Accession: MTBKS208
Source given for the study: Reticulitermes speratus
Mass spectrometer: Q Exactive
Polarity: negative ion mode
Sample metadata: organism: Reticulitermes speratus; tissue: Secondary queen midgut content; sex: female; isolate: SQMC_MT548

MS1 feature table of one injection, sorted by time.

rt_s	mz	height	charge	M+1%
2478	348.8590	2.5e4	-	-
2478	467.8407	2.0e4	-	-
2478	381.8597	1.9e4	-	-
2478	524.8845	1.8e4	-	-
2478	513.8374	1.6e4	-	-
2478	424.8173	1.5e4	-	-
2478	350.8578	1.5e4	-	-
2478	385.8771	1.4e4	-	-
2478	501.8594	1.4e4	-	-
2480	520.7755	1.3e4	-	-
2480	601.7938	1.3e4	-	-
2483	630.8015	1.7e4	-	-
2487	490.8138	1.4e4	-	-
2490	391.8516	2.8e4	-	-
2490	585.8199	1.3e4	-	-
2496	375.8774	2.0e4	-	-
2496	496.1567	1.4e4	-	-
2502	354.8407	1.9e4	-	-
2503	430.8851	1.5e4	-	-
2506	646.7757	1.3e4	-	-
2510	556.7964	1.3e4	-	-
2513	336.8584	2.1e4	-	-
2513	259.9335	1.5e4	-	-
2515	322.8861	1.7e4	-	-
2517	474.8366	1.6e4	-	-
2519	509.8023	1.4e4	-	-
2524	614.8267	1.4e4	-	-
2524	374.8950	1.3e4	-	-
2527	402.8343	1.3e4	-	-
2530	336.8585	2.3e4	1	31
2530	533.8065	2.0e4	-	-
2532	258.9833	1.9e4	-	-
2535	487.8101	1.9e4	-	-
2535	510.7998	1.6e4	-	-
2539	472.8350	2.6e4	-	-
2545	547.1538	1.4e4	-	-
2545	543.7996	1.3e4	-	-
2545	552.7842	1.3e4	-	-
2545	307.9372	1.3e4	-	-
2547	380.8433	1.9e4	-	-
2547	578.7876	1.8e4	-	-
2547	698.9102	1.7e4	-	-
2547	443.8300	1.6e4	-	-
2547	556.7959	1.3e4	-	-
2550	646.7759	1.5e4	-	-
2554	516.8172	3.1e4	-	-
2556	273.8929	1.3e4	-	-
2559	357.8539	1.7e4	-	-
2564	335.8620	2.0e4	-	-
2564	348.8588	1.3e4	-	-
2567	438.9179	1.3e4	-	-
2569	340.8638	1.3e4	-	-
2570	400.8363	2.0e4	-	-
2581	467.8414	1.5e4	-	-
2584	428.8380	2.0e4	-	-
2586	510.7998	1.5e4	-	-
2586	453.8204	1.3e4	-	-
2586	458.8571	1.3e4	-	-
2588	369.8696	1.5e4	-	-
2596	498.7834	2.3e4	-	-
2596	468.8235	1.6e4	-	-
2598	265.8508	1.3e4	-	-
2605	506.7874	1.3e4	-	-
2605	349.9121	1.3e4	-	-
2605	543.7997	1.3e4	-	-
2611	703.2618	1.4e4	-	-
2613	358.8509	1.4e4	-	-
2615	461.8063	1.3e4	-	-
2618	600.7789	1.3e4	-	-
2620	494.0496	1.4e4	-	-
2623	321.9037	1.7e4	-	-
2623	437.8572	1.7e4	-	-
2623	366.8672	1.3e4	-	-
2637	768.7075	1.4e4	-	-
2641	225.9596	2.9e4	-	-
2641	260.9320	1.4e4	-	-
2641	297.8983	1.4e4	-	-
2655	336.8582	2.2e4	-	-
2655	488.8079	2.1e4	-	-
2655	322.8934	1.4e4	-	-
2664	402.8341	1.3e4	-	-
2672	488.8078	3.0e4	-	-
2672	335.8617	1.5e4	-	-
2672	248.8880	1.4e4	-	-
2672	375.8436	1.3e4	-	-
2674	254.9054	2.3e4	-	-
2674	281.9244	1.6e4	-	-
2686	343.0536	1.3e4	-	-
2691	414.8599	1.4e4	-	-
2703	839.5742	3.2e4	1	68
2712	556.7958	1.3e4	-	-
2722	279.8565	2.0e4	-	-
2722	419.8520	1.3e4	-	-
2736	336.8583	2.1e4	-	-
2759	270.8796	2.2e4	-	-
2761	407.8254	1.6e4	-	-
2763	558.8348	1.7e4	-	-
2763	537.7671	1.5e4	-	-
2763	553.8380	1.3e4	-	-
2767	399.8536	2.4e4	-	-
2767	658.7127	1.5e4	-	-
2767	496.7881	1.3e4	-	-
2767	401.8523	1.3e4	-	-
2769	265.8508	1.4e4	-	-
2771	539.7856	2.0e4	-	-
2771	361.8894	2.0e4	-	-
2771	555.8375	1.8e4	-	-
2771	529.8009	1.5e4	-	-
2771	571.8846	1.5e4	-	-
2771	379.8631	1.4e4	-	-
2771	467.8407	1.3e4	-	-
2773	553.7415	2.7e4	-	-
2773	467.7847	1.8e4	-	-
2773	422.8276	1.4e4	-	-
2794	230.9857	1.5e4	-	-
2806	270.9631	1.3e4	-	-
2813	563.1276	1.3e4	-	-
2820	356.8298	3.9e4	-	-
2820	348.8588	2.7e4	-	-
2820	520.7752	1.8e4	-	-
2820	236.9291	1.6e4	-	-
2820	488.8266	1.3e4	-	-
2821	500.7834	3.7e4	1	16
2833	289.8852	3.0e4	-	-
2835	392.0324	1.3e4	-	-
2851	274.8898	1.8e4	-	-
2853	335.8616	2.9e4	-	-
2853	375.8426	1.8e4	-	-
2853	582.7451	1.6e4	-	-
2853	340.8351	1.3e4	-	-
2863	488.8071	3.4e4	1	21
2863	340.8351	2.5e4	-	-
2863	504.7812	2.4e4	-	-
2863	349.8667	2.4e4	-	-
2863	340.8536	1.4e4	-	-
2863	494.7886	1.3e4	-	-
2863	442.8115	1.3e4	-	-
2865	278.9870	1.5e4	-	-
2867	487.9714	1.7e4	-	-
2875	253.9547	1.6e4	-	-
2879	698.9099	1.3e4	-	-
2890	443.8297	1.7e4	-	-
2890	469.9660	1.4e4	-	-
2892	475.9857	1.3e4	-	-
2906	482.7886	1.4e4	-	-
2911	615.7111	1.4e4	-	-
2946	409.0359	1.4e4	-	-
2948	416.8096	1.4e4	-	-
2951	399.8850	1.8e4	-	-
2953	582.7438	3.9e4	-	-
2953	375.8424	3.9e4	-	-
2953	504.7810	3.7e4	-	-
2953	472.8337	3.5e4	-	-
2953	297.8269	3.4e4	-	-
2953	566.7706	3.2e4	-	-
2953	502.7602	3.0e4	-	-
2953	305.8603	2.9e4	-	-
2953	408.8227	2.9e4	-	-
2953	385.8326	2.8e4	-	-
2953	340.8538	2.4e4	-	-
2953	278.9024	2.4e4	-	-
2953	324.8454	2.3e4	-	-
2953	382.8822	2.2e4	-	-
2953	478.7779	1.9e4	-	-
2953	459.8036	1.9e4	-	-
2953	424.8173	1.7e4	-	-
2953	442.8112	1.7e4	-	-
2953	441.9311	1.6e4	-	-
2953	406.8464	1.5e4	-	-
2953	257.9130	1.5e4	-	-
2953	450.8665	1.3e4	-	-
2953	523.7740	1.3e4	-	-
2953	509.2098	1.3e4	-	-
2968	482.7880	3.3e4	-	-
2968	340.8356	3.2e4	-	-
2968	496.0462	1.3e4	-	-
2970	441.9305	1.3e4	-	-
2972	510.2040	1.3e4	-	-
2985	324.8456	2.0e4	-	-
2985	452.7889	2.0e4	-	-
2985	310.8571	1.3e4	-	-
2986	532.2878	1.6e4	-	-
2988	453.7856	2.9e4	-	-
2988	404.8454	2.8e4	-	-
2988	521.7724	2.7e4	-	-
2988	340.8536	2.6e4	-	-
2988	334.8634	2.6e4	-	-
2988	411.9524	2.4e4	-	-
2988	504.7810	2.3e4	-	-
2988	386.8410	2.2e4	-	-
2988	469.9263	1.5e4	-	-
2988	339.8275	1.4e4	-	-
2989	340.8354	4.0e4	-	-
2989	494.7888	2.5e4	-	-
2989	326.8292	2.4e4	-	-
2989	537.7470	2.4e4	-	-
2989	305.8605	2.3e4	-	-
2989	499.7856	2.3e4	-	-
2989	486.7850	1.7e4	-	-
2989	332.8488	1.6e4	-	-
2989	428.8870	1.6e4	-	-
2989	470.9347	1.5e4	-	-
2989	556.7945	1.5e4	-	-
2989	340.8811	1.4e4	-	-
2989	420.8196	1.3e4	-	-
2989	408.8226	1.3e4	-	-
3001	386.8410	2.7e4	-	-
3001	326.8295	2.5e4	-	-
3001	613.7136	1.3e4	-	-
3005	568.2181	1.4e4	-	-
3005	486.7864	1.3e4	-	-
3006	488.8071	3.9e4	-	-
3006	484.7885	2.1e4	-	-
3006	521.7728	2.1e4	-	-
3008	295.0431	1.5e4	-	-
3008	276.8896	1.4e4	-	-
3015	509.2097	1.8e4	-	-
3015	475.1245	1.3e4	-	-
3020	261.8507	1.5e4	-	-
3021	373.9787	2.4e4	-	-
3023	268.0069	3.7e4	-	-
3023	334.8631	3.5e4	-	-
3023	484.7881	3.5e4	-	-
3023	537.7474	3.4e4	-	-
3023	386.8407	3.4e4	-	-
3023	455.7862	3.3e4	-	-
3023	488.8070	3.3e4	-	-
3023	326.8292	3.1e4	-	-
3023	582.7444	3.1e4	-	-
3023	494.7886	3.0e4	-	-
3023	297.8268	3.0e4	-	-
3023	324.8455	2.8e4	-	-
3023	404.8457	2.7e4	-	-
3023	340.8536	2.6e4	-	-
3023	504.7807	2.5e4	-	-
3023	385.8328	2.4e4	-	-
3023	382.8825	2.3e4	-	-
3023	472.8333	2.1e4	-	-
3023	420.8197	1.9e4	-	-
3023	308.8569	1.7e4	-	-
3023	549.7786	1.7e4	-	-
3023	523.7743	1.7e4	-	-
3023	506.7804	1.6e4	-	-
3023	427.8790	1.6e4	-	-
3023	553.8876	1.6e4	-	-
3025	521.7728	3.3e4	-	-
3025	399.8843	2.4e4	-	-
3025	490.2852	1.3e4	-	-
3030	501.7511	1.4e4	-	-
3036	421.9811	1.4e4	-	-
3041	482.7881	3.8e4	1	35
3041	453.7860	3.7e4	-	-
3041	350.9103	3.0e4	-	-
3041	324.8457	2.6e4	-	-
3041	504.7807	1.9e4	-	-
3041	481.7912	1.4e4	-	-
3041	544.8060	1.4e4	-	-
3043	339.8377	1.8e4	-	-
3043	470.9335	1.3e4	-	-
3045	631.8512	1.3e4	-	-
3047	459.8035	2.0e4	-	-
3047	554.0599	1.3e4	-	-
3051	503.9454	2.0e4	-	-
3051	395.9264	1.6e4	-	-
3051	369.8692	1.3e4	-	-
3054	281.0027	1.7e4	-	-
3056	521.7727	2.7e4	-	-
3056	472.8328	2.2e4	-	-
3056	434.8921	1.5e4	-	-
3056	433.9995	1.4e4	-	-
3056	491.2616	1.3e4	-	-
3058	340.8353	3.7e4	1	32
3058	326.8293	3.6e4	-	-
3058	488.8066	3.5e4	-	-
3058	484.7882	3.1e4	-	-
3058	334.8631	3.1e4	-	-
3058	340.8540	3.0e4	-	-
3058	504.7806	2.8e4	-	-
3058	537.7473	2.6e4	-	-
3058	404.8454	2.5e4	-	-
3058	386.8409	2.4e4	-	-
3058	470.9331	1.9e4	-	-
3058	406.8456	1.3e4	-	-
3060	441.9303	2.3e4	-	-
3060	486.7863	2.0e4	-	-
3060	263.8656	1.3e4	-	-
3064	409.0355	1.4e4	-	-
3065	410.9563	1.3e4	-	-
3072	325.9930	1.4e4	-	-
3075	611.7161	1.5e4	-	-
3075	457.7829	1.4e4	-	-
3076	484.7881	3.6e4	-	-
3076	584.7444	1.4e4	-	-
3076	480.7924	1.4e4	-	-
3076	515.7710	1.3e4	-	-
3078	479.7409	1.3e4	-	-
3089	438.9280	1.4e4	-	-
3089	265.8506	1.3e4	-	-
3091	520.7748	1.8e4	-	-
3091	399.8843	1.5e4	-	-
3091	466.7933	1.3e4	-	-
3093	350.9104	4.0e4	-	-
3093	305.8603	3.8e4	-	-
3093	375.8420	3.8e4	-	-
3093	340.8354	3.6e4	-	-
3093	484.7880	3.5e4	-	-
3093	274.8897	3.4e4	-	-
3093	326.8293	3.3e4	-	-
3093	297.8267	3.3e4	-	-
3093	334.8632	3.3e4	-	-
3093	494.7884	3.1e4	-	-
3093	504.7799	2.8e4	-	-
3093	521.7721	2.6e4	-	-
3093	537.7468	2.4e4	-	-
3093	470.9336	2.1e4	-	-
3093	428.8868	2.1e4	-	-
3093	382.8821	2.1e4	-	-
3093	321.9064	1.9e4	-	-
3093	544.8061	1.9e4	-	-
3093	348.8690	1.5e4	-	-
3093	451.8674	1.4e4	-	-
3093	443.8291	1.4e4	-	-
3093	290.8535	1.4e4	-	-
3093	328.8283	1.3e4	-	-
3093	420.8193	1.3e4	-	-
3093	263.8657	1.3e4	-	-
3095	324.8458	3.3e4	-	-
3095	502.7600	2.3e4	-	-
3095	424.9289	2.0e4	-	-
3095	457.7835	1.4e4	-	-
3097	332.9214	1.3e4	-	-
3100	331.9319	1.8e4	-	-
3100	350.9290	1.3e4	-	-
3104	343.0534	1.5e4	-	-
3106	440.7908	1.9e4	-	-
3110	559.8352	1.7e4	-	-
3110	438.9281	1.4e4	-	-
3112	326.8295	3.6e4	-	-
3112	386.8406	2.4e4	-	-
3112	486.7860	2.1e4	-	-
3112	391.8169	2.1e4	-	-
3112	539.7472	2.0e4	-	-
3112	427.8786	1.7e4	-	-
3112	363.9184	1.5e4	-	-
3114	417.9889	1.4e4	-	-
3117	529.8009	1.6e4	-	-
3119	357.9775	1.6e4	-	-
3119	535.2253	1.4e4	-	-
3119	395.1288	1.4e4	-	-
3119	344.8765	1.3e4	-	-
3123	468.0144	1.6e4	-	-
3125	308.8573	1.8e4	-	-
3127	378.9804	1.6e4	-	-
3127	574.8223	1.5e4	-	-
3129	428.8872	1.5e4	-	-
3129	340.2024	1.4e4	-	-
3129	325.8325	1.3e4	-	-
3129	343.0091	1.3e4	-	-
3131	452.2933	2.7e4	-	-
3131	230.9855	1.5e4	-	-
3131	631.8512	1.5e4	-	-
3132	521.2163	1.5e4	-	-
3132	523.7732	1.3e4	-	-
3136	371.9004	1.4e4	-	-
3142	479.7409	1.7e4	-	-
3142	382.8825	1.5e4	-	-
3144	409.0357	1.4e4	-	-
3146	334.8633	2.8e4	-	-
3146	428.8872	1.6e4	-	-
3146	642.2827	1.5e4	-	-
3146	311.9731	1.5e4	-	-
3146	285.2067	1.3e4	-	-
3148	260.9159	1.5e4	-	-
3148	556.8388	1.4e4	-	-
3150	434.0357	1.6e4	-	-
3153	431.9955	1.5e4	-	-
3153	515.7865	1.3e4	-	-
3155	376.9631	1.6e4	-	-
3157	364.9093	1.4e4	-	-
3159	484.7882	3.4e4	-	-
3159	320.8636	1.4e4	-	-
3161	494.7885	3.4e4	-	-
3161	350.9103	3.3e4	-	-
3161	340.8538	2.8e4	-	-
3161	482.7888	2.7e4	-	-
3161	469.9255	2.0e4	-	-
3161	488.8066	1.5e4	-	-
3161	426.8373	1.5e4	-	-
3161	424.9293	1.3e4	-	-
3163	420.9852	2.8e4	-	-
3163	430.8944	1.9e4	-	-
3163	574.8230	1.4e4	-	-
3163	371.9002	1.4e4	-	-
3165	482.8378	1.5e4	-	-
3165	289.9726	1.3e4	-	-
3167	523.7733	1.6e4	-	-
3167	351.8669	1.5e4	-	-
3169	496.0460	1.9e4	-	-
3169	468.0144	1.6e4	-	-
3169	653.3137	1.5e4	-	-
